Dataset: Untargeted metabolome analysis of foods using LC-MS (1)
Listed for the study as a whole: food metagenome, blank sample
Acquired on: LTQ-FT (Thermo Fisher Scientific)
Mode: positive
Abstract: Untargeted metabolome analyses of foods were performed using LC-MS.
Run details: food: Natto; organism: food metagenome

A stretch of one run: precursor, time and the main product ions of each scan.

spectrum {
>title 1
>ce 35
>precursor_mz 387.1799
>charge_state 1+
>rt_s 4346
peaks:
118.9936/10
223.2473/6
233.0472/8
245.2040/9
256.0796/13
263.0227/37
265.1938/17
281.0219/47
293.1173/8
341.1276/19
350.2714/27
351.2237/6
368.2354/100
369.1884/42
}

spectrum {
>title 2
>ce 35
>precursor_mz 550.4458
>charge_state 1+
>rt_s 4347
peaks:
532.5203/100
533.4962/4
}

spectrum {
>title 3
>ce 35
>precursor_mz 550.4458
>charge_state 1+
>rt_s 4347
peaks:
472.5614/5
532.5330/100
533.5369/47
}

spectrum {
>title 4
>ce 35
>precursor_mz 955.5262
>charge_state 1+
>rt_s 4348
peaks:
479.3175/30
526.4755/42
541.5424/83
551.3770/49
629.5151/48
739.1418/45
742.5714/32
808.4473/35
878.8622/35
884.5681/48
887.2082/30
898.1649/27
910.9835/100
937.9931/91
}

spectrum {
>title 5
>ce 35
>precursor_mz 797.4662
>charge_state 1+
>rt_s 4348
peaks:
383.2138/6
423.3890/14
433.1513/10
436.2996/6
441.2978/30
581.5294/16
599.2984/100
604.6891/11
617.1971/11
620.9065/9
714.9205/6
724.5792/6
746.0102/11
779.0655/8
}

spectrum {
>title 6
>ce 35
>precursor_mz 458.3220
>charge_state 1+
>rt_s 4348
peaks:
238.1641/5
301.3384/36
327.2430/71
412.3332/66
439.6967/12
440.3167/100
448.9627/4
}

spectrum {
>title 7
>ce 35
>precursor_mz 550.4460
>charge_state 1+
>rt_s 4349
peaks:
472.5468/5
532.5719/100
533.5391/47
}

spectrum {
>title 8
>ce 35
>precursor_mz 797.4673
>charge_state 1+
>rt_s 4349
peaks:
405.0532/9
423.3569/80
441.2839/100
548.9960/8
581.1636/38
597.9479/8
599.4639/81
617.0065/10
643.6767/19
731.9601/9
736.0191/25
764.5177/13
765.9465/12
778.8889/19
}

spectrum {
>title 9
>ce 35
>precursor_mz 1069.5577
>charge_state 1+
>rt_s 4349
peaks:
442.2993/38
460.1577/40
594.2131/50
684.2858/39
685.5043/89
686.2688/100
691.4769/68
692.2321/39
745.6283/49
812.3065/39
1011.5658/39
1013.3623/60
1029.0654/44
1051.6210/47
}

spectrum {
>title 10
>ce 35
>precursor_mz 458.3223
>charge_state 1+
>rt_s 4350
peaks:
238.1896/8
301.3292/22
327.1838/55
412.3783/31
439.2188/6
440.3736/100
}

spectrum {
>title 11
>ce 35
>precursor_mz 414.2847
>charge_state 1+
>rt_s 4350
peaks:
353.4249/7
354.3674/11
378.3543/26
396.3420/100
397.4239/7
}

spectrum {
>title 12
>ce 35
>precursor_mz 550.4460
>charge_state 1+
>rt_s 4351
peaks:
532.5535/100
533.5533/59
}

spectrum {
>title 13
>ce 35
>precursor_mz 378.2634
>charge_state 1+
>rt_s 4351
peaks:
119.9852/10
147.0426/5
161.2001/5
175.2286/6
241.1979/23
244.1383/6
259.2233/100
270.2958/5
332.1573/7
360.3150/57
}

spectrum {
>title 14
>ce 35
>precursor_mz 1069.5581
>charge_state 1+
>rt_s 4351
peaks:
479.7922/35
573.6592/51
686.2589/33
692.3396/100
707.6442/34
824.9255/37
882.1564/48
937.8115/63
950.3842/30
956.5309/49
961.5975/39
977.7777/61
984.6802/62
1039.2903/61
}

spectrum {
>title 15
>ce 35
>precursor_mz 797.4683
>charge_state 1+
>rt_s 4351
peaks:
423.4161/32
441.3837/48
473.4706/6
581.4672/12
599.4040/100
617.3029/23
627.0944/16
647.5795/6
689.6343/7
708.7228/9
732.0027/10
750.2950/6
768.1322/10
779.1237/14
}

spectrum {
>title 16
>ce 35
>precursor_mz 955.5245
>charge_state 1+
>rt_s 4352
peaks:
561.3875/61
591.0140/70
731.4438/91
743.7405/48
753.3842/60
815.4048/72
825.6393/100
826.2831/77
848.9595/85
875.1409/58
877.8869/48
895.2333/76
903.0993/76
939.7128/71
}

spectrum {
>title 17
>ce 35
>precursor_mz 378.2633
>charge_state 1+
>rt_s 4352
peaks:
119.9594/16
161.1721/18
175.0038/18
241.2253/33
259.2340/100
261.1071/5
334.1583/5
360.3007/63
}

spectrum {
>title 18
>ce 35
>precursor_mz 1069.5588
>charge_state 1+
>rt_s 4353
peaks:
509.6662/35
592.3914/44
593.3971/74
685.3987/45
686.3726/100
691.8579/38
709.3447/38
815.0709/41
823.5502/30
824.5458/82
888.4763/32
1033.7506/43
1050.2312/63
1051.4907/66
}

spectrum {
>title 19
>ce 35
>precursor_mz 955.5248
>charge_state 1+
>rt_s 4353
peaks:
596.4677/63
597.3804/59
695.8005/62
702.4824/63
785.4363/65
829.7699/49
838.6922/50
844.4985/53
864.3953/100
899.4747/67
904.7729/54
939.2653/61
943.5768/65
945.9561/48
}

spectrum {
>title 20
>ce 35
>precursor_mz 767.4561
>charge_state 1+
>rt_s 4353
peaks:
424.2244/61
531.9240/46
605.2110/44
673.0071/63
678.8632/87
708.7618/44
710.4269/100
712.6109/64
714.7626/65
717.7700/61
721.2921/47
736.9111/45
749.5488/87
755.1492/67
}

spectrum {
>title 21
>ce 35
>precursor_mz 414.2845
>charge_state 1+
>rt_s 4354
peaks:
353.2661/7
354.3634/10
378.3018/19
396.2287/100
397.4111/11
}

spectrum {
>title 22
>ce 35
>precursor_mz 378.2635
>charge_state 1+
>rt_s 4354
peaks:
119.9563/18
161.0849/11
175.1388/15
231.1448/5
241.1794/39
259.2986/100
261.1240/4
332.3919/6
334.2902/5
360.2782/80
}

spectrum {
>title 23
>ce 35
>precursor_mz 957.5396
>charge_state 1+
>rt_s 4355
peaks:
483.3538/21
494.4034/33
557.6618/16
618.1628/36
695.4547/22
702.7820/36
733.5814/16
762.9578/29
801.2977/37
822.6049/35
826.2561/36
887.2542/100
928.7759/38
939.5654/68
}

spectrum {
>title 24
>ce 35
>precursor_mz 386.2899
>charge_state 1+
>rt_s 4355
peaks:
350.3188/33
368.2319/100
}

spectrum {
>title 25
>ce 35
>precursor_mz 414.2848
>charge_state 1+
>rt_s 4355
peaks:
354.3715/8
378.3752/33
396.3013/100
}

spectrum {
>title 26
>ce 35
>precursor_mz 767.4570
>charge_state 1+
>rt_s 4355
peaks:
207.7930/51
279.2191/37
371.3837/31
478.2116/43
565.2155/34
581.1840/46
599.4189/57
636.3234/69
637.3677/33
713.3495/100
731.4209/51
740.8210/32
746.0987/48
748.3348/44
}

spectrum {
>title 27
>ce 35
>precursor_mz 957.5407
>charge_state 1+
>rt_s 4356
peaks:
458.0347/53
782.7518/51
801.2314/92
829.6997/77
839.3524/50
881.6876/51
894.6965/100
911.1047/37
913.2916/38
926.8199/38
927.9585/63
934.2911/39
938.6909/77
939.6678/73
}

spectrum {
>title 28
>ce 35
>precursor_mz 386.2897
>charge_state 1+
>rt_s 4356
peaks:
274.2101/4
350.2037/24
368.3199/100
}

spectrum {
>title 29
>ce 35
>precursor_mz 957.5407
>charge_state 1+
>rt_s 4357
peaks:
388.7201/36
612.3324/20
622.6376/20
647.3418/32
709.3412/37
801.6413/25
818.8237/54
821.2051/33
840.4124/26
876.9425/28
902.8700/47
915.1231/49
940.5181/100
948.5322/50
}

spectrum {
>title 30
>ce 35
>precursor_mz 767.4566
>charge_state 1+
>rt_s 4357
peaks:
416.4757/99
453.2878/29
481.4160/52
505.0677/43
543.1508/28
617.0665/28
623.3420/32
652.6049/37
667.7349/76
692.4588/94
700.3499/43
725.6810/52
733.5505/100
748.0688/38
}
